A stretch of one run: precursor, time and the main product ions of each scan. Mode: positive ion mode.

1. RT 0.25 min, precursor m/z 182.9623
strong (>30%): 134.9989 153.0095 162.9939
medium (5-30%): 116.9883 135.9996 144.9832 154.0102 163.9947 172.9782
weak (<5%): 86.9930 105.0036 117.9895 143.0190 145.9838 158.9725 173.9790 176.9822 181.0043

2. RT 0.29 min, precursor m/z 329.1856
strong (>30%): 172.0946 180.0801 329.1858
medium (5-30%): 112.8959 179.0839
weak (<5%): 82.9455 96.9216 181.0841 196.8782 242.9590 282.9927

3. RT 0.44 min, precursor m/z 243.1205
strong (>30%): 243.1189
medium (5-30%): 70.0651 84.0447 84.0810 128.0703 128.0816 139.0387 144.1010 184.0975 190.0479 225.0729 225.1086 226.1429
weak (<5%): 95.0488 171.0760

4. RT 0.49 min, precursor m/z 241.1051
strong (>30%): 241.1035
weak (<5%): 70.0654 75.0719 140.9034 182.0395 194.1177 238.7991

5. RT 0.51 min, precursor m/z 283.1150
strong (>30%): 283.1166
medium (5-30%): 70.0657 107.0065 120.0810 136.0614
weak (<5%): 64.0267

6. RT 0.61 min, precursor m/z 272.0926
strong (>30%): 272.0928
weak (<5%): 62.9075 173.0612

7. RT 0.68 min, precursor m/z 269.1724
strong (>30%): 269.1728
medium (5-30%): 144.9203 219.7552
weak (<5%): 54.9359 65.8852 116.1439

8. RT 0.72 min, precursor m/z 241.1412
strong (>30%): 241.1408
medium (5-30%): 83.0644 98.0490 138.9846 154.9792 156.9949 172.9898 175.0054 175.2097 198.0210 218.9952 233.1467

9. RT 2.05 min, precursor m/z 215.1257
strong (>30%): 157.0260 215.1256
medium (5-30%): 58.9661 81.0672 84.9598 90.9162 158.9285 176.9386

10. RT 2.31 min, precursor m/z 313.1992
strong (>30%): 313.1986
medium (5-30%): 123.0442 134.0161 162.0228 183.8605 212.1378 223.0755

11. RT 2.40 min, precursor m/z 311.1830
strong (>30%): 311.1830
weak (<5%): 107.0488 110.0522 179.1763 209.1152 228.1073 252.9020 292.1107

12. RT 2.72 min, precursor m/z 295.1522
strong (>30%): 295.1518
medium (5-30%): 73.9062 76.1022 94.8737 110.9421 125.0576 140.1247 237.1095 284.1105

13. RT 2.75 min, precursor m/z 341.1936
strong (>30%): 341.1938
weak (<5%): 61.0374

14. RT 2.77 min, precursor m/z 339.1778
strong (>30%): 339.1781
medium (5-30%): 131.8861 196.0969 267.8888 278.1192

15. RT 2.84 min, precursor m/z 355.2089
strong (>30%): 355.2097
weak (<5%): 62.9108

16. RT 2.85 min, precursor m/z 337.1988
strong (>30%): 337.1992
medium (5-30%): 106.8567 188.0218
weak (<5%): 50.9106 64.0432

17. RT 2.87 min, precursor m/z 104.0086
strong (>30%): 97.0077
medium (5-30%): 58.0657 60.9869 78.9972 79.0544 99.0033
weak (<5%): 53.0391 56.9653 62.9295 84.9599 91.0740 95.0490 99.0121 104.0088

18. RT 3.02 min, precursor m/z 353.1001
strong (>30%): 353.1017
medium (5-30%): 65.9674 95.0852 120.0812 123.0439 173.0119 188.0694 194.8773 229.1575 239.0860

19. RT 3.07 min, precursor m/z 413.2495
strong (>30%): 413.2531
medium (5-30%): 180.8141 353.0478 395.2357

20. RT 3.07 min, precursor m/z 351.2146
strong (>30%): 351.2147
medium (5-30%): 77.0760 146.0386 222.1015 293.1346
weak (<5%): 65.8870 75.0120

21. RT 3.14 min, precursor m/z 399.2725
strong (>30%): 399.2746
medium (5-30%): 69.9370 321.8171 356.2091 359.7362 369.1324
weak (<5%): 75.0755

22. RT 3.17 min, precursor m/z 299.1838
strong (>30%): 253.0862
medium (5-30%): 107.0493 121.0285 123.0435 131.0495 159.0440 161.0597 211.0755 225.0912 235.0759 254.0894 257.0803 281.0815 299.1827
weak (<5%): 67.0546 207.0805 227.0716 263.0717

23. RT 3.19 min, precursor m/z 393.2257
strong (>30%): 393.2292
medium (5-30%): 269.7975 339.0097 381.2990
weak (<5%): 58.0598 158.9317

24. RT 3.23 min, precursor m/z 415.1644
strong (>30%): 245.0699 263.0805 415.1642
medium (5-30%): 227.0594
weak (<5%): 123.0414 189.0437 209.0795 246.0742 264.0842 282.7157 397.2553

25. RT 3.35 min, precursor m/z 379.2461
strong (>30%): 379.2473
medium (5-30%): 64.9516 86.9702

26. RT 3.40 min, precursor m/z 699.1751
strong (>30%): 325.0749 343.0856 369.0643 387.0753
medium (5-30%): 249.0430 299.0948 343.0467 370.0696 388.0783
weak (<5%): 89.0271 102.9669 162.8411 218.2299 234.1424 267.0548 317.1042

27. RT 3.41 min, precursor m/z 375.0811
strong (>30%): 375.0813
medium (5-30%): 85.9026 331.0903 339.0624
weak (<5%): 59.0477 148.0356

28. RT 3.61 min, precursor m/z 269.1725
strong (>30%): 269.1721
medium (5-30%): 81.0699 133.0647
weak (<5%): 98.0855 163.1120 209.7795

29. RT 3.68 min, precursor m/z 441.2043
strong (>30%): 177.0549 265.1548
medium (5-30%): 145.0281 178.0574 248.1261 437.6669
weak (<5%): 136.1125 191.8874 218.1290 218.8241 428.8192

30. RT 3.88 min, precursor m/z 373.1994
strong (>30%): 373.1988
medium (5-30%): 57.0695 61.9023 79.9788 121.1014 144.1339 212.8038 305.1670 309.8485

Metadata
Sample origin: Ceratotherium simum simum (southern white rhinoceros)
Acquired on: Q Exactive
Preparation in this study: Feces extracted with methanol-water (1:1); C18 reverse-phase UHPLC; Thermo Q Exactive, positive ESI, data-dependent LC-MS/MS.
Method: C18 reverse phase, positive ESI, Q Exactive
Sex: male
Extract: methanol-water (1:1)
Health: healthy
Material: feces
Project: SD Zoo - Rhino fecal samples 2019
